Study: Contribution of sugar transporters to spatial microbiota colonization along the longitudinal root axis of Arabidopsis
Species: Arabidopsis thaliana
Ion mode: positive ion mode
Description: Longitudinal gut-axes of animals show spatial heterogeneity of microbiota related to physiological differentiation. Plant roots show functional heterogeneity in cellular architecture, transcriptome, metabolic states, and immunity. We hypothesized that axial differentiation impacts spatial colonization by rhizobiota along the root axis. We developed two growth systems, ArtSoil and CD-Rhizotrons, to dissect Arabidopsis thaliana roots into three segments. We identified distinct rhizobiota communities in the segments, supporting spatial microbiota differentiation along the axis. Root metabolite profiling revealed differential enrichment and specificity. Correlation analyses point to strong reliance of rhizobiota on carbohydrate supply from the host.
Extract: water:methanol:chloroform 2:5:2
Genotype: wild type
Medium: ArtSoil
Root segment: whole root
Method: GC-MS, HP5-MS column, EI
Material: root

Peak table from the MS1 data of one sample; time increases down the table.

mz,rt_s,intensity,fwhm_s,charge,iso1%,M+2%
159.090,313,5.0e3,1,-,-,-
117.046,313,2.9e3,1,-,-,-
229.082,314,2.0e4,1,1,15,-
140.037,314,1.1e4,1,-,-,-
103.060,314,1.0e4,1,-,-,-
120.067,314,9.3e3,1,-,-,-
118.053,314,9.2e3,3,-,-,-
90.039,314,7.2e3,1,-,-,-
143.018,314,5.7e3,1,1,9,5
119.043,314,4.2e3,1,-,-,-
176.098,315,3.0e3,8,-,-,-
81.018,316,2.4e4,1,1,3,14
110.025,316,2.3e4,2,1,12,-
119.080,316,1.9e4,1,-,-,-
60.029,316,1.8e4,2,-,-,-
72.040,316,1.7e4,2,-,-,-
157.064,316,1.7e4,1,-,-,-
177.112,316,1.7e4,1,-,-,-
125.037,316,1.3e4,1,-,-,-
156.056,316,1.3e4,1,-,-,-
61.015,316,1.2e4,2,-,-,-
123.041,316,1.2e4,1,-,-,-
63.009,316,1.1e4,3,-,-,-
96.011,316,9.8e3,1,-,-,-
104.056,316,9.1e3,1,-,-,-
216.075,316,8.9e3,1,-,-,-
105.031,316,5.8e3,1,-,-,-
87.054,316,5.2e3,1,-,-,-
120.086,316,5.1e3,1,-,-,-
70.024,316,4.5e3,2,-,-,-
133.047,316,4.5e3,3,-,-,-
181.086,316,3.4e3,1,-,-,-
71.033,316,3.3e3,1,-,-,-
102.039,316,4.5e3,1,-,-,-
124.060,316,3.5e3,1,-,-,-
86.045,316,2.5e4,11,-,-,-
113.050,316,2.7e3,2,-,-,-
192.123,316,3.4e3,4,-,-,-
150.061,316,2.8e3,10,-,-,-
103.058,317,4.8e3,1,-,-,-
191.121,317,1.8e4,8,-,-,-
100.013,317,5.2e3,7,-,-,-
285.058,318,6.1e3,1,1,15,-
179.000,318,5.8e3,1,-,-,-
193.992,318,5.6e3,1,-,-,-
103.005,318,3.7e3,2,-,-,-
194.992,318,3.6e3,1,-,-,-
164.982,318,3.3e3,1,-,-,-
131.042,318,1.6e4,3,-,-,-
251.004,318,1.5e4,1,1,19,14
175.047,318,1.4e4,1,-,-,-
249.998,318,1.4e4,1,-,-,-
189.029,318,1.2e4,1,-,-,-
176.997,318,7.7e3,1,-,-,-
125.003,318,7.6e3,1,-,-,-
119.039,318,6.0e3,6,-,-,-
224.090,318,6.0e3,1,-,-,-
234.981,318,5.2e3,1,1,26,24
102.971,318,4.9e3,1,-,-,-
162.977,318,4.9e3,1,-,-,-
115.008,318,4.6e3,2,-,-,-
203.010,318,4.5e3,1,1,24,-
174.051,318,4.1e3,1,-,-,-
299.073,318,4.1e3,1,1,28,-
132.049,318,3.0e3,1,-,-,-
190.029,318,2.7e3,1,-,-,-
262.125,318,9.9e3,1,-,-,-
127.028,318,9.2e3,32,-,-,-
117.024,318,5.2e3,1,-,-,-
206.056,318,5.0e3,1,-,-,-
133.518,318,3.8e3,2,-,-,-
126.020,318,6.5e3,19,-,-,-
116.052,319,2.8e3,1,-,-,-
131.044,321,9.2e3,6,-,-,-
132.088,322,2.5e4,1,-,-,-
89.044,322,1.4e4,2,-,-,-
119.078,322,4.9e3,1,-,-,-
133.086,322,3.4e3,1,-,-,-
144.088,322,3.6e3,8,-,-,-
159.113,323,3.1e3,6,-,-,-
133.044,323,2.9e3,9,-,-,-
235.108,325,3.9e3,1,-,-,-
136.044,326,3.4e3,2,-,-,-
117.075,326,9.0e3,1,-,-,-
73.127,326,4.4e3,4,-,-,-
89.044,326,2.3e4,2,1,10,-
69.072,326,1.0e4,2,1,12,-
84.096,326,5.0e3,1,-,-,-
77.103,327,4.5e3,1,-,-,-
131.064,328,1.8e4,1,-,-,-
83.009,328,1.8e4,1,-,-,-
85.025,328,6.9e3,1,-,-,-
84.028,328,6.2e3,1,-,-,-
129.081,328,3.2e3,2,-,-,-
98.032,328,4.3e3,1,-,-,-
207.039,328,7.6e3,2,1,20,16
144.052,330,1.1e4,1,1,12,-
88.025,330,6.1e3,2,-,-,-
116.056,330,1.3e4,1,-,-,-
100.060,330,6.5e3,1,-,-,-
